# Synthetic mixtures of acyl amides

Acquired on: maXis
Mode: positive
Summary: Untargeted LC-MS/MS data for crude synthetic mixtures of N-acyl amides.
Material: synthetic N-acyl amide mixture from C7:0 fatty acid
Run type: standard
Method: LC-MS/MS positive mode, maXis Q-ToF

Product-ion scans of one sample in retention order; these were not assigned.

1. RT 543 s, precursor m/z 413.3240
{"productMz": [95.0848, 123.0407, 123.1175, 165.0506, 193.0814, 209.0746, 251.0842, 411.1940, 413.3227], "RelativeIntensity": [716, 1803, 799, 665, 627, 665, 511, 614, 10000]}

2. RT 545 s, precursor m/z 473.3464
{"productMz": [97.0654, 121.0658, 123.0403, 163.0710, 181.0847, 193.0858, 197.0796, 253.1055, 471.3306, 473.3446], "RelativeIntensity": [597, 499, 512, 499, 532, 642, 1174, 694, 791, 10000]}

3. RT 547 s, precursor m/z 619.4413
{"productMz": [186.9653, 193.0813, 237.1131, 255.1268, 269.1379, 290.9329, 331.9522, 335.1881, 351.9664, 352.9503, 371.9662, 393.9685, 415.9736, 455.9863, 475.9986, 477.9917, 478.9857, 540.0061, 558.0184, 617.3214, 617.4407, 619.4418], "RelativeIntensity": [397, 644, 368, 360, 439, 402, 853, 356, 606, 485, 502, 774, 945, 941, 1150, 1719, 431, 6108, 1782, 468, 782, 10000]}

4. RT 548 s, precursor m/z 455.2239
{"productMz": [121.0627, 123.0417, 137.0976, 165.0488, 207.0957, 209.0744, 219.0998, 223.0973, 235.1307, 237.1118, 253.1034, 255.1178, 265.1011, 267.1213, 295.1616, 324.2653, 453.2469], "RelativeIntensity": [3633, 9482, 7876, 4009, 5801, 5332, 4009, 5801, 3821, 3821, 5942, 4009, 4387, 10000, 3679, 3584, 5898]}

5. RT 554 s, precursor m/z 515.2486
{"productMz": [123.0406, 123.0827, 137.0575, 165.0577, 177.0916, 179.0677, 181.0836, 183.0642, 193.0836, 195.0990, 197.0785, 209.0806, 211.0989, 223.0955, 237.1125, 255.1188, 265.1051, 281.1361, 295.1197, 385.1836, 441.2152, 513.3634], "RelativeIntensity": [10000, 3594, 5459, 2810, 3726, 3889, 4707, 3105, 2810, 3203, 2615, 6011, 2646, 2810, 3464, 4282, 3301, 2942, 3530, 2778, 2908, 2942]}

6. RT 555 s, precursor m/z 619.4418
{"productMz": [123.0393, 137.0968, 195.0992, 221.1131, 289.9396, 290.9178, 309.9476, 323.1477, 331.9559, 353.9395, 393.9671, 413.9814, 455.9869, 457.9807, 475.9955, 477.9906, 540.0049, 558.0152, 616.4610, 617.4301, 617.4783, 619.4405], "RelativeIntensity": [406, 307, 307, 313, 283, 351, 290, 361, 661, 317, 542, 848, 914, 351, 1183, 1779, 4146, 1302, 371, 750, 774, 10000]}

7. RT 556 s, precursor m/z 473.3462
{"productMz": [123.0415, 184.8912, 225.0744, 269.1296, 471.3315, 473.3448], "RelativeIntensity": [400, 562, 400, 391, 567, 10000]}

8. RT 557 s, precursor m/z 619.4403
{"productMz": [123.0409, 123.0772, 137.0538, 181.0849, 269.9360, 331.9540, 339.1355, 351.9628, 353.9606, 393.9714, 413.9776, 415.9701, 455.9861, 475.9976, 477.9922, 540.0048, 541.0186, 558.0148, 617.2891, 617.4293, 617.4791, 619.4401], "RelativeIntensity": [673, 445, 400, 725, 396, 426, 359, 404, 580, 1002, 632, 673, 834, 767, 1660, 4526, 374, 1107, 490, 542, 520, 10000]}

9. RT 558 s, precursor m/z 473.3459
{"productMz": [209.0815, 295.1599, 473.3463], "RelativeIntensity": [1093, 457, 10000]}

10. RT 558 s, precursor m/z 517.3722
{"productMz": [121.0619, 123.0409, 124.0455, 153.0528, 177.0887, 181.0835, 197.0828, 207.1087, 209.0761, 221.1111, 237.1072, 267.1216, 329.1555, 351.1789, 361.2740, 459.3859, 515.3587, 515.4095, 517.3711], "RelativeIntensity": [439, 1052, 384, 376, 376, 930, 585, 431, 312, 301, 364, 423, 320, 336, 309, 384, 759, 494, 10000]}

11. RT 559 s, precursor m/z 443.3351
{"productMz": [123.0423, 123.0804, 137.0567, 177.0873, 193.0830, 195.0984, 197.0840, 197.1162, 237.1062, 239.0802, 295.1489, 441.3582, 443.3323], "RelativeIntensity": [862, 317, 475, 414, 385, 551, 295, 289, 513, 279, 446, 455, 10000]}

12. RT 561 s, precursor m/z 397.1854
{"productMz": [123.0419, 123.0818, 137.0577, 137.0948, 181.0862, 193.0852, 207.1012, 209.0792, 237.1069, 239.0905, 253.1433, 267.1194, 323.1399], "RelativeIntensity": [1975, 2913, 2281, 1710, 2729, 3484, 3054, 10000, 2036, 1895, 1548, 2484, 1609]}

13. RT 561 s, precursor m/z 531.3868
{"productMz": [123.0407, 137.0568, 193.0851, 195.1037, 197.0801, 209.0787, 253.1044, 339.1812, 529.3550, 529.4230, 531.3881], "RelativeIntensity": [458, 255, 309, 214, 440, 468, 226, 229, 345, 1002, 10000]}

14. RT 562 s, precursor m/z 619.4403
{"productMz": [123.0398, 181.0828, 193.0832, 197.0790, 233.1164, 309.9491, 329.1534, 351.1770, 393.9709, 413.9768, 415.9707, 455.9870, 475.9935, 477.9859, 540.0074, 541.0110, 558.0152, 616.4480, 617.4209, 617.4688, 617.5075, 619.4384], "RelativeIntensity": [902, 443, 489, 462, 497, 436, 671, 432, 853, 948, 485, 606, 682, 1687, 5347, 432, 1755, 421, 917, 508, 508, 10000]}

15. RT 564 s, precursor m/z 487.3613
{"productMz": [109.1006, 123.0423, 129.0931, 169.0819, 179.0683, 179.1048, 183.0608, 195.0983, 197.0812, 209.0785, 221.1168, 223.0916, 237.1127, 255.1213, 293.1362, 431.3432, 485.2403, 485.2936, 485.3403, 487.3603], "RelativeIntensity": [195, 352, 168, 171, 211, 235, 188, 357, 321, 512, 230, 206, 215, 222, 184, 177, 284, 268, 246, 10000]}

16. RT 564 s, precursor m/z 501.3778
{"productMz": [97.1001, 99.0451, 123.0420, 123.0823, 137.0560, 139.0736, 165.0494, 181.0844, 195.0966, 209.1178, 223.0942, 237.1134, 255.1227, 269.1271, 295.1508, 415.3943, 445.3323, 485.3924, 499.3665, 499.3963, 501.3761], "RelativeIntensity": [255, 269, 832, 259, 419, 259, 377, 737, 324, 275, 327, 383, 305, 278, 338, 442, 269, 301, 478, 580, 10000]}

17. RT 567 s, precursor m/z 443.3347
{"productMz": [95.0474, 107.0847, 121.0611, 123.0429, 137.0567, 138.0646, 177.0913, 179.0669, 181.0835, 195.1011, 197.0764, 223.0937, 237.1120, 255.1211, 255.1585, 295.1526, 441.2219, 441.3130, 443.3344], "RelativeIntensity": [199, 187, 349, 514, 310, 192, 192, 612, 256, 219, 389, 288, 312, 251, 197, 187, 197, 236, 10000]}

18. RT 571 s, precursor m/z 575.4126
{"productMz": [123.0423, 123.0796, 137.0584, 181.0856, 197.0815, 211.0954, 237.1122, 251.1253, 253.1383, 255.1155, 269.1386, 307.1523, 309.1668, 311.1399, 313.1690, 329.1607, 351.1444, 573.4070, 573.4426, 575.4144], "RelativeIntensity": [543, 404, 760, 479, 352, 185, 247, 361, 251, 231, 262, 233, 219, 233, 226, 235, 176, 495, 498, 10000]}

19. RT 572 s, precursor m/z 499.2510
{"productMz": [123.0424, 123.0781, 137.0580, 163.0711, 181.0866, 193.0860, 197.0804, 209.0784, 211.0944, 221.0759, 221.1143, 223.0919, 237.1091, 249.1115, 251.1279, 255.1180, 267.1270, 283.1153, 295.1530, 309.1667, 311.1462, 497.2724], "RelativeIntensity": [6929, 2549, 5454, 4023, 10000, 2452, 5479, 4810, 4167, 2500, 4905, 3523, 3547, 2000, 2380, 2072, 3406, 2380, 3262, 3572, 2119, 4856]}

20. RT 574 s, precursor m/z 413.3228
{"productMz": [123.0404, 179.0671, 179.1032, 193.0818, 195.0591, 209.0807, 223.0944, 237.1127, 251.0941, 267.1253, 283.1118, 301.1409, 411.1807, 411.2444, 413.3220], "RelativeIntensity": [1030, 443, 407, 448, 396, 1102, 818, 402, 453, 541, 541, 613, 417, 438, 10000]}

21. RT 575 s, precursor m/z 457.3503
{"productMz": [109.1009, 121.0624, 123.0419, 123.0811, 179.0683, 181.0829, 195.0995, 209.0745, 237.1087, 267.1159, 295.1547, 325.1620, 329.1649, 457.3498], "RelativeIntensity": [382, 417, 726, 660, 432, 372, 347, 246, 281, 290, 451, 423, 309, 10000]}

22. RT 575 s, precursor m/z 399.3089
{"productMz": [123.0411, 151.1486, 164.0807, 177.0841, 197.0802, 209.0745, 237.1069, 397.2157, 397.2915, 399.3060], "RelativeIntensity": [922, 340, 465, 428, 549, 780, 323, 415, 323, 10000]}

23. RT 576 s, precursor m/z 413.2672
{"productMz": [113.0599, 115.0740, 123.0409, 135.1147, 137.0550, 139.0717, 181.0865, 209.0775, 223.0951, 281.1390, 301.1446, 353.1964, 411.1521], "RelativeIntensity": [3265, 7131, 5854, 3067, 4342, 3067, 4818, 10000, 4101, 3225, 3067, 3305, 5574]}

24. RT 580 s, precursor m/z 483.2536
{"productMz": [123.0416, 123.0804, 124.0419, 137.0565, 163.0737, 177.0883, 181.0838, 193.0786, 195.0994, 197.0779, 205.0825, 223.0920, 237.0740, 237.1106, 249.1123, 277.1414, 295.1140, 295.1554, 325.1715, 351.1866, 481.2441, 483.2566], "RelativeIntensity": [10000, 3416, 4216, 7876, 4600, 3938, 6514, 4077, 4565, 5747, 3450, 4355, 4983, 6865, 5786, 4460, 5820, 4426, 3555, 5332, 5679, 4878]}

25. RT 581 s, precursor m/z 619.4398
{"productMz": [123.0410, 137.0600, 181.0859, 207.1039, 211.0959, 331.9485, 351.9623, 369.1861, 391.9748, 393.9679, 395.9576, 413.9798, 455.9751, 475.9917, 477.9893, 540.0057, 541.0109, 558.0158, 559.0178, 617.3448, 617.4390, 619.4387], "RelativeIntensity": [375, 345, 349, 295, 230, 282, 238, 262, 295, 503, 245, 316, 243, 345, 770, 2827, 338, 782, 238, 238, 713, 10000]}

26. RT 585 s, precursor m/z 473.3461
{"productMz": [123.0403, 137.0546, 181.0837, 197.0755, 207.0989, 209.0774, 223.0945, 251.1228, 255.0804, 417.3753, 471.2989, 471.3332, 473.3454], "RelativeIntensity": [584, 313, 327, 394, 236, 362, 273, 209, 220, 228, 324, 466, 10000]}

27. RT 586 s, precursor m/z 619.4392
{"productMz": [123.0418, 181.0824, 223.0977, 267.1179, 329.1546, 345.1558, 367.1851, 393.9708, 413.9744, 415.9674, 455.9917, 475.9881, 477.9896, 540.0065, 557.4568, 558.0154, 559.4700, 616.4566, 616.5078, 617.3395, 617.4673, 619.4374], "RelativeIntensity": [484, 385, 335, 271, 383, 245, 234, 414, 295, 322, 576, 398, 954, 1863, 241, 657, 271, 236, 451, 352, 628, 10000]}

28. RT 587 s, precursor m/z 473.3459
{"productMz": [123.0422, 165.0519, 181.0833, 193.0833, 207.1006, 209.0748, 237.1098, 267.1212, 283.1157, 291.1609, 471.3260, 473.3456], "RelativeIntensity": [1089, 328, 288, 424, 262, 505, 241, 503, 229, 227, 596, 10000]}

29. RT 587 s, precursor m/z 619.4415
{"productMz": [123.0426, 181.0818, 197.0825, 209.0797, 235.0953, 267.1254, 295.1179, 307.1519, 311.1497, 331.9570, 393.9706, 413.9774, 455.9889, 475.9942, 477.9923, 540.0070, 541.0060, 558.0165, 559.4517, 616.4755, 617.4714, 619.4399], "RelativeIntensity": [666, 341, 321, 383, 247, 345, 249, 274, 245, 298, 405, 474, 374, 425, 1191, 2600, 414, 1022, 325, 310, 895, 10000]}

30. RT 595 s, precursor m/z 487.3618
{"productMz": [123.0427, 123.0785, 137.0565, 139.0733, 177.0900, 195.1010, 197.0796, 207.0999, 209.0790, 211.0952, 223.0953, 233.1153, 237.1100, 239.0869, 265.1005, 305.1579, 431.3134, 484.3659, 485.3190, 485.3510, 485.3964, 487.3621], "RelativeIntensity": [463, 162, 235, 109, 149, 111, 291, 103, 306, 120, 159, 108, 159, 113, 167, 156, 173, 138, 176, 195, 409, 10000]}

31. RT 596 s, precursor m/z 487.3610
{"productMz": [123.0411, 137.0586, 165.0907, 179.1069, 181.0852, 183.0645, 193.0873, 197.0781, 205.0835, 209.0794, 211.0935, 223.0935, 255.1209, 261.1203, 303.1205, 305.1574, 325.1628, 431.3528, 484.3723, 485.3523, 485.3965, 487.3619], "RelativeIntensity": [279, 104, 114, 142, 190, 117, 119, 138, 123, 446, 109, 227, 233, 104, 114, 150, 100, 101, 241, 172, 294, 10000]}

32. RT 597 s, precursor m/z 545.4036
{"productMz": [121.0624, 123.0423, 123.0820, 181.0852, 193.0838, 195.0961, 197.0814, 209.0777, 221.1188, 265.1000, 267.1250, 283.1156, 293.1780, 339.1772, 347.1848, 373.1950, 487.4118, 542.4245, 543.2794, 543.3764, 543.4277, 545.4014], "RelativeIntensity": [197, 410, 242, 414, 172, 307, 473, 166, 182, 182, 336, 305, 305, 270, 178, 164, 264, 168, 174, 278, 795, 10000]}

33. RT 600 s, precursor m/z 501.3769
{"productMz": [121.0620, 123.0404, 137.0581, 139.0773, 165.0526, 179.0704, 181.0807, 193.0822, 197.0805, 209.0802, 223.0947, 237.1090, 253.1048, 267.1257, 295.1553, 369.1902, 425.2187, 453.3584, 499.2607, 499.2953, 499.3591, 501.3778], "RelativeIntensity": [210, 570, 225, 163, 171, 271, 347, 203, 166, 293, 205, 311, 168, 144, 149, 225, 186, 154, 235, 261, 298, 10000]}

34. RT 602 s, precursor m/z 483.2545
{"productMz": [121.0622, 123.0416, 137.0575, 139.0756, 165.0891, 177.0871, 179.0671, 179.1030, 181.0828, 195.0983, 197.0813, 209.0776, 223.0912, 235.1316, 237.1094, 251.1286, 279.1198, 295.1154, 295.1499, 309.1308, 325.1669, 481.2496], "RelativeIntensity": [3447, 5117, 5571, 3076, 2573, 3899, 3555, 3953, 9497, 3660, 3633, 5254, 3025, 2944, 10000, 4988, 3369, 3474, 6470, 2759, 2944, 7056]}

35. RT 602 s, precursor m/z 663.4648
{"productMz": [123.0423, 123.1159, 125.0966, 137.0588, 153.0517, 163.0744, 177.0864, 181.0840, 197.0778, 209.0814, 269.1414, 277.1385, 295.1161, 295.1499, 323.1382, 329.1599, 381.1818, 401.1901, 660.5210, 661.4609, 661.5086, 663.4656], "RelativeIntensity": [487, 272, 261, 410, 444, 344, 284, 470, 435, 570, 381, 352, 315, 318, 332, 447, 278, 281, 318, 547, 507, 10000]}

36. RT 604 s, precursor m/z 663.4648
{"productMz": [123.0423, 137.0579, 179.0712, 191.0671, 195.0997, 197.0774, 209.0801, 221.1198, 237.1167, 251.1251, 255.1200, 283.1139, 293.1354, 323.1475, 361.1877, 365.1436, 385.1795, 389.2746, 601.5286, 661.4070, 661.5264, 663.4650], "RelativeIntensity": [949, 512, 303, 287, 378, 757, 998, 326, 339, 326, 333, 307, 310, 381, 287, 300, 313, 320, 294, 320, 342, 10000]}

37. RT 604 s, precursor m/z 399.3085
{"productMz": [123.0418, 137.0595, 179.0680, 179.1075, 183.0638, 193.0823, 197.0769, 207.1022, 209.0784, 212.2399, 223.0949, 237.1088, 267.1198, 397.1834, 399.3081], "RelativeIntensity": [694, 253, 301, 235, 329, 298, 219, 378, 1086, 232, 265, 352, 398, 523, 10000]}

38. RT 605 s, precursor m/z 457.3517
{"productMz": [109.0994, 121.0650, 123.0407, 137.0574, 169.0876, 177.0862, 181.0846, 193.0850, 197.0827, 205.0814, 209.0786, 253.1033, 253.1401, 255.1201, 267.1209, 269.1345, 307.1440, 325.1598, 455.2339, 455.3387, 457.3493], "RelativeIntensity": [201, 190, 1163, 385, 237, 167, 349, 216, 402, 173, 469, 315, 275, 239, 266, 269, 178, 279, 273, 266, 10000]}

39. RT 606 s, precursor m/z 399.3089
{"productMz": [121.0623, 123.0407, 137.0557, 165.0561, 179.0685, 179.1051, 181.0844, 183.0596, 193.0829, 197.0779, 207.0959, 209.0788, 219.1374, 235.1299, 237.1113, 267.1208, 269.1338, 397.1834, 399.3076], "RelativeIntensity": [261, 1028, 185, 240, 275, 197, 235, 214, 271, 185, 325, 598, 181, 183, 658, 430, 335, 335, 10000]}

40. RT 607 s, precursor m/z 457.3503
{"productMz": [121.0622, 123.0409, 137.0555, 181.0807, 193.0885, 195.1006, 197.0781, 209.0788, 223.0938, 237.1069, 253.1090, 253.1387, 263.1259, 267.1156, 269.1084, 325.1607, 329.1549, 454.3605, 455.2253, 455.2597, 455.3314, 457.3499], "RelativeIntensity": [188, 746, 684, 211, 177, 215, 307, 552, 309, 345, 215, 173, 201, 384, 183, 282, 228, 196, 382, 273, 352, 10000]}

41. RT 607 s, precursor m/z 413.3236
{"productMz": [121.0615, 123.0409, 137.0562, 181.0820, 183.0642, 197.0685, 207.0945, 209.0783, 223.0980, 237.1133, 251.0891, 255.1286, 267.1220, 413.3223], "RelativeIntensity": [504, 1501, 392, 456, 584, 384, 324, 881, 637, 548, 412, 352, 320, 10000]}

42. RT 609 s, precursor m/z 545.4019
{"productMz": [123.0404, 177.0920, 181.0858, 193.0850, 197.0789, 209.0784, 255.1187, 271.1122, 285.1265, 291.1922, 295.1549, 296.1590, 297.1308, 321.1381, 339.1414, 457.3132, 485.2963, 542.4072, 543.2516, 543.3171, 543.4073, 545.4024], "RelativeIntensity": [374, 156, 242, 219, 301, 569, 220, 151, 189, 152, 296, 167, 147, 158, 242, 174, 152, 195, 229, 343, 382, 10000]}

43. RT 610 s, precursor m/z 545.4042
{"productMz": [123.0424, 124.0461, 137.0576, 138.0631, 163.0738, 169.0457, 181.0841, 193.0848, 195.0965, 197.0786, 209.0786, 211.0982, 223.0925, 281.1023, 283.1190, 355.1674, 487.3653, 543.2596, 543.3057, 543.3823, 543.4406, 545.4014], "RelativeIntensity": [631, 170, 168, 212, 183, 227, 242, 220, 188, 209, 276, 227, 183, 176, 210, 212, 177, 185, 234, 253, 534, 10000]}

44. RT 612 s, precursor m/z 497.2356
{"productMz": [123.0410, 137.0577, 165.0899, 177.0915, 179.0661, 181.0811, 193.0846, 195.0988, 209.0785, 235.1317, 237.1087, 239.0886, 251.0896, 255.1203, 267.1217, 295.1526, 307.1624, 311.1455, 494.5714, 495.2488, 495.5687, 497.2428], "RelativeIntensity": [10000, 6689, 2712, 3586, 3379, 4160, 3586, 3311, 4460, 2737, 4597, 2690, 3838, 3679, 3748, 4138, 2712, 3311, 3816, 4666, 5400, 5884]}

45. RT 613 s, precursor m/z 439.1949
{"productMz": [121.0625, 123.0407, 137.0582, 163.0745, 179.0637, 181.0832, 183.0625, 191.0656, 193.0834, 209.0804, 223.0949, 237.1136, 249.1098, 251.0869, 255.1178, 267.1185, 293.1323, 307.1534, 351.1751, 365.1581, 437.2160, 439.1965], "RelativeIntensity": [5503, 7031, 2698, 2888, 2644, 6567, 3269, 2778, 5913, 10000, 3079, 3816, 2888, 3269, 3516, 3269, 2725, 3896, 2942, 4087, 7031, 4958]}

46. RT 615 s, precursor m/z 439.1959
{"productMz": [123.0409, 125.0189, 137.0551, 163.0742, 164.0813, 165.0504, 178.0950, 179.0709, 191.0682, 193.0838, 195.1012, 209.0792, 221.0809, 223.0965, 237.1077, 251.0908, 265.1050, 267.1196, 323.1460, 365.1623, 379.2088, 437.2199], "RelativeIntensity": [8062, 3486, 5635, 4297, 3872, 5352, 3521, 4189, 4402, 10000, 3804, 7642, 3979, 3696, 6162, 4543, 3804, 7959, 4402, 5776, 4365, 8062]}

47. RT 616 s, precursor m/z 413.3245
{"productMz": [123.0403, 137.0565, 145.1020, 151.0726, 195.0670, 195.1023, 209.0789, 210.0839, 225.1124, 237.1138, 255.1353, 267.1223, 277.1436, 279.1524, 281.1329, 411.2146, 413.3239], "RelativeIntensity": [955, 295, 251, 266, 257, 394, 1122, 435, 272, 339, 280, 558, 421, 237, 301, 225, 10000]}

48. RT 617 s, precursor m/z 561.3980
{"productMz": [123.0408, 179.0668, 181.0821, 193.0852, 195.0958, 209.0779, 223.1378, 237.1478, 239.0878, 249.1473, 253.1036, 267.1212, 283.1198, 307.1512, 313.1505, 333.1962, 558.4481, 559.2707, 559.3431, 559.3809, 559.4696, 561.3989], "RelativeIntensity": [422, 369, 245, 195, 280, 157, 177, 190, 205, 161, 150, 199, 221, 166, 185, 157, 219, 221, 285, 555, 1129, 10000]}

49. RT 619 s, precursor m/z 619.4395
{"productMz": [123.0418, 124.0850, 137.0583, 181.0853, 197.0827, 209.0793, 209.1173, 211.0965, 235.0912, 237.1441, 239.0901, 251.1257, 277.1410, 329.1508, 393.9717, 477.9921, 540.0052, 558.0118, 617.3167, 617.4277, 617.4893, 619.4381], "RelativeIntensity": [351, 175, 223, 242, 199, 270, 153, 179, 147, 167, 156, 257, 152, 194, 185, 352, 837, 398, 158, 280, 238, 10000]}

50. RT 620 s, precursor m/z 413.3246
{"productMz": [123.0420, 123.0810, 137.0585, 165.0496, 179.1031, 181.0847, 183.0651, 209.0783, 223.0924, 225.0776, 251.0868, 283.1121, 413.3250], "RelativeIntensity": [383, 237, 319, 278, 416, 374, 366, 735, 919, 275, 231, 290, 10000]}

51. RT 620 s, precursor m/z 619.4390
{"productMz": [123.0391, 151.0718, 179.0671, 181.0849, 195.1026, 197.0796, 209.0808, 221.1141, 253.1051, 267.1236, 293.1712, 363.1813, 455.9893, 477.9900, 540.0096, 558.0140, 616.4714, 617.3713, 617.4351, 617.4844, 617.5574, 619.4386], "RelativeIntensity": [201, 182, 238, 284, 173, 251, 500, 192, 175, 195, 173, 175, 223, 463, 1008, 195, 249, 294, 288, 356, 204, 10000]}

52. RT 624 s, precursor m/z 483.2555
{"productMz": [121.0636, 123.0417, 165.0511, 177.0882, 181.0843, 193.0825, 195.0997, 197.0789, 209.0783, 211.0941, 221.1131, 237.1090, 253.1045, 255.1222, 279.1240, 295.1456, 309.1656, 351.1479, 353.1929, 421.2313, 481.2119, 481.2595], "RelativeIntensity": [4961, 10000, 3240, 4480, 7974, 5874, 5698, 4558, 7344, 3215, 4253, 5923, 4329, 2810, 2834, 3037, 2861, 2834, 3140, 2961, 3267, 5342]}

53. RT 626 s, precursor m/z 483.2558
{"productMz": [123.0421, 137.0569, 177.0909, 179.0678, 179.1037, 181.0481, 181.0867, 193.0842, 197.0778, 209.0819, 223.0980, 235.1300, 237.1100, 251.0879, 255.1196, 279.1188, 295.1526, 309.1670, 335.2172, 351.1841, 481.2723, 483.2574], "RelativeIntensity": [10000, 3186, 2479, 5303, 2258, 2218, 5381, 3850, 4778, 3347, 3025, 3247, 8550, 2419, 4597, 2197, 4395, 2178, 2197, 3105, 7500, 2883]}

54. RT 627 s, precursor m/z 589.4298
{"productMz": [123.0420, 153.0518, 163.0766, 175.0729, 181.0848, 193.0812, 197.0758, 209.0803, 235.1345, 237.1091, 251.1247, 267.1213, 269.1348, 309.1270, 329.1552, 351.1790, 529.4591, 530.4454, 587.2777, 587.4289, 587.4988, 589.4277], "RelativeIntensity": [785, 216, 209, 226, 531, 260, 233, 343, 313, 273, 332, 195, 191, 273, 590, 191, 906, 245, 205, 595, 1595, 10000]}

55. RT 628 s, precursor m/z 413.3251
{"productMz": [123.0414, 123.0816, 137.0577, 179.0658, 181.0837, 197.0809, 209.0789, 217.1058, 221.1145, 223.0942, 237.1128, 251.1299, 267.1196, 283.1113, 411.2010, 411.3180, 413.3246], "RelativeIntensity": [850, 227, 446, 235, 566, 203, 516, 382, 331, 246, 243, 203, 203, 257, 235, 208, 10000]}

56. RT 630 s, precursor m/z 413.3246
{"productMz": [95.0500, 109.1020, 121.0619, 123.0423, 137.0573, 163.0751, 179.0698, 181.0863, 183.0646, 193.0841, 195.0977, 209.0787, 223.0984, 237.1066, 255.1226, 337.1667, 411.2023, 411.3076, 413.3245], "RelativeIntensity": [236, 356, 214, 404, 327, 217, 236, 281, 221, 315, 195, 1066, 406, 231, 293, 207, 293, 262, 10000]}

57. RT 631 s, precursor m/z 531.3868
{"productMz": [123.0420, 137.0578, 197.0778, 211.0941, 529.3817, 529.4577, 531.3858], "RelativeIntensity": [330, 162, 175, 199, 212, 3906, 10000]}

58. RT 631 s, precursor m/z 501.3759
{"productMz": [121.0622, 123.0404, 124.0478, 137.0576, 163.0715, 164.0784, 165.0548, 177.0899, 178.0971, 181.0819, 183.0633, 195.0978, 197.0616, 197.0805, 207.0982, 209.0786, 211.0932, 235.1302, 237.1089, 499.2833, 499.3586, 501.3771], "RelativeIntensity": [152, 406, 226, 317, 182, 220, 139, 155, 189, 520, 204, 324, 154, 155, 231, 258, 172, 252, 178, 213, 187, 10000]}

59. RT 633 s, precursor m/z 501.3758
{"productMz": [123.0414, 124.0507, 137.0593, 177.0910, 181.0837, 193.0808, 195.1016, 197.0787, 223.0979, 235.1322, 237.1098, 251.1247, 255.1220, 267.1228, 295.1513, 305.1574, 331.1745, 369.1872, 446.3315, 499.2595, 499.3687, 501.3768], "RelativeIntensity": [514, 131, 267, 194, 379, 136, 302, 170, 140, 139, 429, 190, 360, 166, 274, 179, 144, 202, 140, 148, 233, 10000]}

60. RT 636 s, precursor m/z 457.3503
{"productMz": [123.0426, 137.0583, 151.0763, 179.0694, 181.0861, 183.0643, 195.1028, 197.0771, 209.0775, 211.0920, 231.1001, 237.1140, 249.1077, 251.1284, 253.1044, 267.1183, 269.1360, 295.1534, 397.1736, 455.2237, 455.3297, 457.3494], "RelativeIntensity": [1040, 437, 163, 281, 265, 211, 249, 492, 388, 213, 216, 290, 174, 257, 218, 288, 278, 283, 193, 193, 230, 10000]}

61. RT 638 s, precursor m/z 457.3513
{"productMz": [95.0867, 123.0424, 125.0212, 137.0574, 163.0745, 179.0695, 181.0825, 183.0637, 193.0827, 197.0774, 209.0789, 211.0954, 237.1108, 251.1254, 261.1315, 267.1214, 295.1528, 311.1418, 325.1601, 455.2184, 455.3359, 457.3507], "RelativeIntensity": [142, 931, 193, 474, 153, 182, 220, 196, 272, 315, 563, 161, 149, 190, 190, 255, 207, 161, 245, 198, 199, 10000]}

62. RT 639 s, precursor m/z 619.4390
{"productMz": [123.0416, 181.0804, 195.1009, 209.0789, 235.1327, 237.1123, 253.1450, 323.1479, 329.1565, 337.1559, 393.9745, 455.9898, 540.0059, 558.0214, 616.4631, 616.5399, 617.3036, 617.3681, 617.4240, 617.4656, 617.5270, 619.4384], "RelativeIntensity": [181, 147, 169, 217, 181, 251, 159, 145, 248, 149, 147, 147, 373, 228, 141, 289, 182, 147, 225, 268, 155, 10000]}

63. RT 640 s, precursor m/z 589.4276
{"productMz": [123.0421, 165.0879, 181.0855, 195.1001, 197.0772, 209.0786, 211.0945, 237.1078, 251.1239, 253.1110, 255.1213, 269.1394, 295.1533, 329.1555, 335.1817, 343.1493, 553.4547, 586.4792, 587.2904, 587.4409, 587.4990, 589.4293], "RelativeIntensity": [822, 162, 589, 215, 238, 428, 223, 207, 178, 255, 333, 176, 226, 393, 201, 220, 196, 377, 175, 524, 1022, 10000]}
